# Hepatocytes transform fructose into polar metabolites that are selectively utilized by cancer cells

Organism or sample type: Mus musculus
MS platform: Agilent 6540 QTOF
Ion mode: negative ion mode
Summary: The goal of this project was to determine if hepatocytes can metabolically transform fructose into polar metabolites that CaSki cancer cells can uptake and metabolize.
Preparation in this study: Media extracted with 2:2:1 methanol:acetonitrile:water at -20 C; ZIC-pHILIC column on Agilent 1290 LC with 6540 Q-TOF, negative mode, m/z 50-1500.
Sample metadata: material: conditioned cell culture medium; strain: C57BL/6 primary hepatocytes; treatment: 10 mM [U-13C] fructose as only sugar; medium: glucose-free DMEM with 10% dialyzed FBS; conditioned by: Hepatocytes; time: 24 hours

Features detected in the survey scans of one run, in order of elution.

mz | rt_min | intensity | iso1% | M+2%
177.005 | 10.53 | 1.2e3 | - | -
176.958 | 10.53 | 1.1e3 | - | -
683.276 | 10.53 | 8.4e2 | - | -
198.993 | 10.53 | 7.3e2 | - | -
142.020 | 10.54 | 1.1e3 | - | -
282.015 | 10.56 | 7.3e2 | - | -
80.976 | 10.56 | 6.6e2 | - | -
256.238 | 10.56 | 6.0e2 | - | -
230.991 | 10.58 | 1.4e3 | - | -
314.969 | 10.58 | 1.4e3 | - | -
261.046 | 10.58 | 8.2e2 | - | -
180.994 | 10.58 | 7.0e2 | - | -
277.037 | 10.58 | 6.4e2 | - | -
232.988 | 10.59 | 9.2e2 | - | -
107.936 | 10.59 | 8.5e2 | - | -
237.990 | 10.59 | 7.5e2 | - | -
71.013 | 10.59 | 6.5e2 | - | -
262.009 | 10.61 | 2.0e3 | - | -
87.009 | 10.61 | 8.5e2 | - | -
351.317 | 10.63 | 5.8e2 | - | -
237.120 | 10.63 | 5.7e2 | - | -
308.984 | 10.64 | 6.2e2 | - | -
544.980 | 10.64 | 5.7e2 | - | -
145.013 | 10.68 | 1.7e3 | - | -
183.000 | 10.68 | 1.2e3 | - | -
239.998 | 10.68 | 6.9e2 | - | -
294.187 | 10.68 | 5.9e2 | - | -
317.025 | 10.69 | 9.4e2 | - | -
129.020 | 10.69 | 7.2e2 | - | -
394.888 | 10.69 | 7.0e2 | - | -
95.061 | 10.71 | 7.8e2 | - | -
392.875 | 10.71 | 6.7e2 | - | -
213.036 | 10.73 | 1.3e3 | - | -
241.001 | 10.73 | 8.5e2 | - | -
111.005 | 10.73 | 8.1e2 | - | -
161.046 | 10.73 | 7.4e2 | - | -
184.990 | 10.73 | 6.2e2 | - | -
207.018 | 10.74 | 1.4e3 | - | -
193.031 | 10.76 | 1.2e3 | - | -
203.055 | 10.76 | 9.3e2 | - | -
262.966 | 10.76 | 8.7e2 | - | -
467.102 | 10.78 | 1.1e3 | - | -
262.959 | 10.78 | 9.3e2 | - | -
165.026 | 10.78 | 8.4e2 | - | -
139.038 | 10.78 | 8.0e2 | - | -
178.949 | 10.78 | 7.9e2 | - | -
177.040 | 10.79 | 1.1e3 | - | -
488.967 | 10.79 | 9.9e2 | - | -
180.991 | 10.79 | 9.1e2 | - | -
115.005 | 10.79 | 8.3e2 | - | -
351.312 | 10.79 | 5.7e2 | - | -
438.971 | 10.81 | 1.3e3 | - | -
60.994 | 10.81 | 1.3e3 | - | -
210.985 | 10.83 | 1.1e3 | - | -
111.009 | 10.83 | 9.0e2 | - | -
282.990 | 10.83 | 7.8e2 | - | -
419.840 | 10.83 | 5.8e2 | - | -
161.011 | 10.84 | 1.2e3 | - | -
338.908 | 10.84 | 9.9e2 | - | -
222.986 | 10.84 | 6.0e2 | - | -
252.938 | 10.86 | 2.0e3 | - | -
105.937 | 10.86 | 1.4e3 | - | -
172.997 | 10.86 | 9.2e2 | - | -
312.907 | 10.86 | 7.6e2 | - | -
95.062 | 10.86 | 6.7e2 | - | -
570.856 | 10.86 | 6.4e2 | - | -
544.967 | 10.86 | 5.9e2 | - | -
348.876 | 10.88 | 1.6e3 | - | -
105.968 | 10.88 | 1.0e3 | - | -
338.912 | 10.88 | 8.5e2 | - | -
106.006 | 10.88 | 6.9e2 | - | -
186.970 | 10.88 | 6.1e2 | - | -
180.994 | 10.89 | 9.5e2 | - | -
594.970 | 10.89 | 6.1e2 | - | -
201.038 | 10.89 | 5.9e2 | - | -
140.984 | 10.91 | 1.4e3 | - | -
240.997 | 10.93 | 9.0e2 | - | -
570.853 | 10.93 | 8.8e2 | - | -
152.993 | 10.94 | 8.5e2 | - | -
221.064 | 10.94 | 6.7e2 | - | -
388.974 | 10.96 | 1.6e3 | - | -
417.843 | 10.96 | 5.9e2 | - | -
98.966 | 10.98 | 1.9e3 | - | -
207.021 | 10.98 | 1.1e3 | - | -
256.943 | 10.98 | 8.6e2 | - | -
538.956 | 10.98 | 6.8e2 | - | -
193.030 | 10.99 | 1.1e3 | - | -
128.036 | 10.99 | 7.8e2 | - | -
203.057 | 11.01 | 7.8e2 | - | -
392.882 | 11.03 | 1.2e3 | - | -
982.001 | 11.03 | 9.5e2 | - | -
170.996 | 11.04 | 1.5e3 | - | -
104.002 | 11.04 | 8.6e2 | - | -
106.004 | 11.04 | 7.6e2 | - | -
294.187 | 11.04 | 7.0e2 | - | -
150.999 | 11.06 | 1.6e3 | - | -
340.993 | 11.06 | 6.5e2 | - | -
222.989 | 11.06 | 6.2e2 | - | -
84.008 | 11.08 | 6.7e2 | - | -
351.928 | 11.08 | 5.7e2 | - | -
